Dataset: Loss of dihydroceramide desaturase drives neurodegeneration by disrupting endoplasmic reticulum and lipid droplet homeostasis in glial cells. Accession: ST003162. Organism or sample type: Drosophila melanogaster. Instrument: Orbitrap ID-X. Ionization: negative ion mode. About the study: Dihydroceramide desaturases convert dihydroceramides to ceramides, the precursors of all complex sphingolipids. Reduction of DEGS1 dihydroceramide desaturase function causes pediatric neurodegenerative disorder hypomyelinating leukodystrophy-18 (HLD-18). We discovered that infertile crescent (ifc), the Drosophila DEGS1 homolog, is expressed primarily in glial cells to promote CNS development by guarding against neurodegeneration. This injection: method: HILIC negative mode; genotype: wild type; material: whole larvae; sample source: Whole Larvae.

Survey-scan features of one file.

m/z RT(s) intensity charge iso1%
371.030 66 1.6e4 - -
778.525 66 1.6e4 - -
87.837 66 1.3e4 - -
736.478 67 3.9e4 1 47
762.492 67 3.4e4 - -
332.125 67 2.4e4 - -
225.062 67 1.9e4 - -
788.508 67 1.6e4 - -
792.539 67 1.8e5 1 49
764.510 67 1.7e5 1 42
88.040 67 1.1e5 - -
99.020 67 8.8e4 - -
261.125 67 4.6e4 1 20
147.066 67 4.4e4 - -
235.109 67 3.2e4 - -
771.531 67 2.2e4 1 59
846.587 67 1.8e4 - -
145.049 68 1.5e5 1 4
146.028 68 1.1e5 - -
174.023 68 3.4e4 - -
157.052 68 2.6e4 - -
176.039 68 1.7e4 - -
155.071 68 1.3e4 - -
83.025 68 1.9e5 - -
231.135 68 6.5e4 1 16
98.061 68 1.4e4 - -
93.035 69 6.5e4 - -
736.479 69 2.7e4 - -
142.051 69 2.6e4 - -
816.542 69 1.1e5 1 39
97.041 69 6.6e4 - -
762.495 69 2.1e4 - -
227.104 69 1.7e4 - -
87.045 69 1.6e5 - -
85.030 69 9.9e4 - -
141.021 69 4.1e4 - -
147.085 69 4.1e4 - -
82.030 69 2.4e4 - -
93.001 69 2.4e4 - -
114.069 69 2.0e4 - -
202.052 69 1.3e4 - -
93.035 70 1.3e5 1 6
91.030 70 9.1e4 - -
92.027 70 9.1e4 - -
112.052 70 7.1e4 - -
229.145 70 4.1e4 - -
256.037 70 3.2e4 - -
194.049 70 2.3e4 - -
125.024 70 1.8e4 - -
87.009 70 6.6e4 - -
136.017 70 6.1e4 - -
172.063 70 3.0e4 - -
157.052 70 2.8e4 - -
480.311 70 1.5e4 - -
129.031 70 1.3e4 - -
98.025 71 6.0e4 - -
136.052 71 1.9e4 - -
311.296 71 1.7e4 - -
130.931 71 1.6e4 - -
201.125 71 1.2e5 1 9
88.040 71 1.1e5 - -
186.114 71 7.0e4 1 12
191.129 71 4.0e4 - -
90.010 71 3.6e4 - -
107.025 71 3.5e4 - -
88.004 71 2.7e4 - -
159.031 71 1.7e4 - -
159.066 71 1.4e4 - -
96.009 71 1.3e4 - -
108.022 71 1.2e4 - -
76.970 72 1.1e5 - -
116.025 72 6.1e4 - -
119.025 72 5.4e4 - -
155.002 72 3.9e4 - -
106.041 72 2.9e4 - -
225.008 72 2.5e4 - -
132.020 72 2.1e4 - -
765.513 72 1.9e4 - -
110.025 72 1.8e4 - -
109.041 72 1.8e4 - -
116.018 72 1.7e4 - -
112.004 72 1.5e4 - -
474.263 72 1.5e4 - -
123.056 72 1.4e4 - -
142.041 72 1.3e4 - -
73.012 72 1.3e4 - -
105.046 72 1.3e4 - -
107.050 72 1.2e4 - -
132.057 72 1.2e4 - -
112.052 72 7.1e4 - -
164.978 72 2.8e4 - -
130.041 72 2.5e4 - -
237.125 72 2.4e4 - -
93.046 72 1.9e4 - -
133.006 72 1.8e4 - -
153.023 72 1.7e4 - -
842.559 72 1.6e4 - -
438.262 72 1.3e4 - -
191.083 73 1.7e5 1 9
137.036 73 6.6e4 - -
92.025 73 6.0e4 - -
162.023 73 3.7e4 - -
222.044 73 2.9e4 - -
192.034 73 2.7e4 - -
94.982 73 1.9e4 - -
118.041 73 1.8e4 - -
163.017 73 1.6e4 - -
582.342 73 1.4e5 1 32
190.051 73 1.4e5 - -
115.040 73 1.3e5 - -
178.087 73 8.8e4 - -
167.035 73 8.6e4 - -
114.056 73 6.9e4 - -
133.051 73 5.9e4 - -
74.025 73 4.9e4 - -
134.047 73 4.5e4 - -
319.133 73 2.7e4 - -
433.114 73 2.7e4 - -
686.477 73 2.6e4 - -
422.231 73 2.4e4 - -
148.040 73 2.3e4 - -
712.493 73 2.3e4 - -
117.019 73 2.0e4 - -
120.057 73 1.9e4 - -
346.161 73 1.9e4 - -
150.056 73 1.8e4 - -
169.075 73 1.6e4 - -
137.024 73 1.4e4 - -
88.040 73 1.9e5 1 5
554.310 73 1.5e5 1 31
556.325 73 1.5e5 - -
187.109 73 1.5e5 1 8
393.059 73 1.4e5 - -
217.119 73 1.3e5 1 15
355.096 73 1.1e5 1 25
117.056 73 1.1e5 - -
400.220 73 9.0e4 - -
580.326 73 7.9e4 1 36
213.124 73 7.7e4 - -
244.130 73 7.3e4 - -
243.081 73 7.2e4 - -
146.082 73 6.4e4 - -
131.071 73 6.0e4 - -
258.146 73 5.9e4 - -
252.088 73 5.7e4 - -
528.294 73 5.4e4 - -
221.093 73 5.4e4 - -
840.003 73 4.9e4 3 144
157.052 73 4.6e4 - -
388.172 73 4.0e4 - -
201.113 73 3.9e4 - -
201.088 73 3.6e4 - -
267.147 73 3.6e4 - -
192.067 73 3.5e4 - -
487.651 73 3.3e4 - -
747.672 73 2.9e4 - -
215.129 73 2.6e4 - -
96.970 73 2.1e4 - -
409.236 73 2.1e4 - -
339.157 73 2.0e4 - -
251.104 73 1.8e4 - -
281.099 73 1.8e4 - -
381.204 73 1.7e4 - -
199.098 73 1.7e4 - -
278.115 73 1.6e4 - -
268.094 73 1.5e4 - -
288.156 73 1.4e4 - -
215.104 73 1.4e4 - -
243.124 73 1.3e4 - -
437.214 74 1.3e5 - -
130.051 74 1.1e5 - -
160.061 74 9.6e4 - -
173.489 74 5.3e4 - -
173.093 74 1.7e4 - -
217.083 74 1.6e4 - -
316.120 74 6.4e4 - -
455.318 74 4.4e4 1 34
71.014 74 2.8e4 - -
234.063 74 2.0e4 - -
78.959 74 2.0e4 - -
315.124 74 1.6e4 - -
259.130 74 1.4e4 - -
231.007 75 4.2e4 - -
181.051 75 2.3e4 - -
686.479 75 2.3e4 - -
135.027 75 2.1e4 - -
115.021 75 2.0e4 - -
427.288 75 1.6e4 - -
221.012 75 5.1e4 - -
844.569 75 1.8e4 - -
250.039 75 1.6e4 - -
292.100 76 3.1e4 - -
174.957 76 1.3e4 - -
171.066 76 2.0e4 - -
114.020 77 2.5e4 - -
110.976 77 1.5e4 - -
185.022 77 2.5e4 - -
173.082 77 2.2e4 - -
97.041 78 8.6e4 - -
818.558 78 5.7e4 - -
76.970 78 4.4e4 - -
147.030 78 2.6e4 - -
129.019 78 1.9e4 - -
116.035 78 1.8e4 - -
141.030 78 1.7e4 - -
793.544 78 1.4e4 1 37
115.004 78 1.3e4 - -
154.026 78 1.2e4 - -
73.029 79 2.7e4 - -
108.996 79 3.8e4 - -
844.573 79 1.5e4 - -
76.970 80 4.9e4 - -
765.515 81 1.5e4 - -
151.040 81 9.7e4 - -
792.536 82 3.1e4 - -
790.526 82 6.2e4 1 39
76.970 82 6.0e4 - -
792.541 82 3.6e4 - -
764.510 82 2.8e4 - -
817.545 82 1.6e4 - -
88.040 83 7.9e4 - -
817.546 83 1.4e4 - -
141.021 84 2.7e4 - -
793.545 84 1.7e4 - -
791.530 84 2.5e4 - -
116.025 85 2.8e4 - -
82.954 85 1.3e4 - -
790.527 86 4.4e4 - -
131.035 86 3.4e4 - -
98.025 86 3.1e4 - -
87.045 86 2.9e4 1 6
109.041 86 1.4e4 - -
819.560 86 1.6e4 - -
135.945 87 5.4e4 - -
121.029 87 6.3e4 - -
74.025 87 2.5e4 - -
791.529 87 1.7e4 - -
90.010 88 3.0e4 - -
792.542 88 2.0e4 - -
121.029 89 7.5e4 - -
116.025 89 3.4e4 - -
107.025 89 2.4e4 - -
135.945 90 8.4e4 - -
144.045 90 5.5e4 - -
96.977 90 2.5e4 - -
791.529 90 1.4e4 - -
143.108 91 7.6e4 1 9
76.970 91 7.0e4 - -
115.076 91 4.1e4 1 7
90.010 91 3.5e4 - -
129.092 91 2.5e4 - -
108.996 91 1.1e5 - -
116.928 91 4.9e4 - -
116.025 91 4.3e4 - -
95.980 91 3.6e4 - -
98.025 91 3.0e4 - -
135.945 92 9.7e4 - -
87.045 92 2.8e4 - -
82.030 92 1.5e4 - -
97.041 93 4.3e4 - -
119.025 93 4.4e4 - -
116.929 94 2.0e5 - -
128.035 94 1.4e5 - -
92.025 94 7.8e4 - -
144.045 94 1.7e5 - -
116.025 94 5.5e4 - -
90.010 94 5.1e4 - -
258.921 94 1.3e4 - -
188.035 95 1.3e5 - -
157.052 95 3.8e4 - -
126.905 95 2.9e4 - -
121.029 95 3.4e4 - -
97.041 96 5.1e4 - -
112.986 96 3.8e4 - -
144.045 96 1.9e5 1 9
110.940 96 1.2e5 - -
141.021 96 5.6e4 1 9
165.019 97 8.6e4 1 8
790.527 97 1.9e4 1 45
136.052 97 1.3e4 - -
189.039 97 1.2e4 - -
159.031 97 4.8e4 1 9
172.958 97 1.5e4 - -
128.035 98 1.3e5 - -
121.041 98 4.9e4 - -
100.023 98 2.6e4 - -
325.184 98 2.5e4 1 19
154.947 98 1.8e4 - -
110.940 99 1.4e5 - -
141.021 99 5.9e4 - -
91.022 99 5.3e4 - -
222.044 99 1.4e4 - -
166.054 99 1.6e5 - -
158.036 99 1.4e4 - -
339.199 99 1.3e4 1 26
479.296 99 1.3e4 - -
100.023 100 4.4e4 - -
128.035 100 1.3e5 - -
116.026 100 7.1e4 - -
122.025 101 1.3e5 - -
277.123 101 7.5e4 - -
171.066 101 3.0e4 1 13
325.184 101 2.3e4 - -
112.986 101 4.5e4 - -
96.977 102 1.9e4 - -
110.025 102 1.7e4 - -
96.960 102 1.7e4 - -
190.074 102 1.4e4 - -
136.052 102 1.6e4 - -
115.040 102 1.2e4 - -
111.937 103 1.9e4 - -
127.076 103 1.2e4 - -
144.012 103 7.3e4 1 5
111.020 103 4.1e4 - -
108.020 103 1.8e4 - -
118.041 103 1.8e4 - -
120.020 103 1.7e4 - -
192.034 103 1.2e4 - -
122.025 103 1.0e5 - -
157.052 103 8.1e4 1 9
201.125 103 6.8e4 - -
106.041 103 3.7e4 - -
114.056 103 3.7e4 - -
130.041 103 3.7e4 - -
237.125 103 2.7e4 1 11
190.051 103 2.5e4 - -
132.020 103 2.4e4 - -
147.030 103 2.0e4 - -
480.311 103 1.6e4 - -
122.036 103 1.5e4 - -
87.010 103 1.3e4 - -
476.279 104 1.2e5 1 28
116.025 104 8.4e4 - -
95.025 104 3.6e4 - -
120.057 104 2.2e4 - -
311.169 104 2.0e4 - -
103.004 104 1.8e4 - -
143.036 104 1.4e4 - -
137.940 104 1.8e5 - -
73.029 104 1.8e5 - -
128.035 104 1.5e5 - -
92.025 104 1.3e5 - -
202.079 104 1.1e5 - -
76.970 104 7.9e4 - -
141.021 104 7.7e4 - -
114.936 104 7.1e4 - -
111.020 104 7.0e4 - -
107.025 104 6.8e4 - -
90.010 104 6.5e4 - -
121.041 104 6.3e4 - -
112.052 104 6.0e4 - -
117.929 104 5.5e4 - -
99.926 104 5.4e4 - -
109.942 104 5.3e4 - -
153.023 104 4.9e4 - -
112.986 104 4.8e4 - -
98.025 104 4.6e4 - -
99.020 104 4.3e4 - -
96.970 104 3.5e4 - -
96.009 104 2.7e4 - -
114.934 104 2.7e4 - -
112.004 104 2.4e4 - -
96.977 104 2.4e4 - -
85.004 104 2.3e4 - -
143.035 104 2.2e4 - -
133.041 104 2.0e4 - -
109.041 104 2.0e4 - -
148.052 104 1.9e4 - -
118.927 104 1.9e4 - -
144.057 104 1.8e4 - -
123.902 104 1.7e4 - -
139.051 104 1.7e4 - -
123.020 104 1.5e4 - -
279.135 104 1.5e4 - -
134.036 104 1.4e4 - -
94.005 104 1.3e4 - -
389.172 105 1.4e5 1 19
186.114 105 1.1e5 1 7
117.056 105 1.0e5 - -
123.045 105 7.9e4 - -
119.025 105 6.8e4 - -
230.059 105 6.5e4 - -
422.230 105 5.9e4 - -
195.080 105 4.6e4 - -
145.051 105 4.1e4 - -
647.368 105 3.9e4 - -
582.341 105 3.3e4 - -
74.025 105 3.0e4 - -
253.218 105 3.0e4 - -
139.938 105 2.9e4 - -
210.052 105 2.6e4 - -
88.004 105 2.3e4 - -
673.386 105 2.3e4 1 32
162.031 105 2.2e4 - -
201.088 105 2.2e4 - -
257.078 105 2.1e4 - -
176.039 105 1.9e4 - -
142.041 105 1.6e4 - -
164.072 105 1.4e4 - -
635.262 105 1.4e4 - -
